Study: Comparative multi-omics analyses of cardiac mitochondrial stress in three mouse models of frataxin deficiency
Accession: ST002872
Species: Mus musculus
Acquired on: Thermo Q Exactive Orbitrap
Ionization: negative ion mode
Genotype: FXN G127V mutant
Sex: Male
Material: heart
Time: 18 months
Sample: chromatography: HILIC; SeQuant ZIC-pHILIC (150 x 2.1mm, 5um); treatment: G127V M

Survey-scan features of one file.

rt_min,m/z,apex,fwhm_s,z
12.46,793.099,2.8e4,5,-
12.46,429.030,2.7e4,5,-
12.46,162.056,2.1e4,373,-
12.46,109.008,1.9e4,19,-
12.48,466.998,1.0e5,8,-
12.48,207.014,1.0e5,14,-
12.48,439.049,7.3e4,6,-
12.48,290.034,7.2e4,9,-
12.48,401.026,4.9e4,8,-
12.48,116.983,4.2e4,24,-
12.48,231.027,2.9e4,10,-
12.48,169.050,2.7e4,59,-
12.48,170.082,1.6e4,11,-
12.48,161.010,1.4e4,15,-
12.50,298.024,1.0e5,20,-
12.50,485.101,8.7e4,14,-
12.50,577.058,6.1e4,10,-
12.50,793.063,5.3e4,6,-
12.50,100.040,4.0e4,118,-
12.50,815.045,3.4e4,5,-
12.50,245.012,3.4e4,9,-
12.50,199.022,3.0e4,10,-
12.50,252.018,2.9e4,6,-
12.50,137.967,1.7e4,18,-
12.52,110.008,1.0e5,239,-
12.52,96.965,7.4e4,5,-
12.52,564.975,7.2e4,10,-
12.52,322.000,5.8e4,7,-
12.52,341.004,5.5e4,9,-
12.52,134.025,4.2e4,414,-
12.52,180.066,2.6e4,63,-
12.52,160.040,2.2e4,27,-
12.52,205.025,1.9e4,16,-
12.52,111.028,1.7e4,6,-
12.52,129.032,1.7e4,20,-
12.52,136.015,1.7e4,11,-
12.54,138.980,8.8e4,14,-
12.54,154.014,7.1e4,349,-
12.54,662.952,7.0e4,11,-
12.54,242.047,5.4e4,10,-
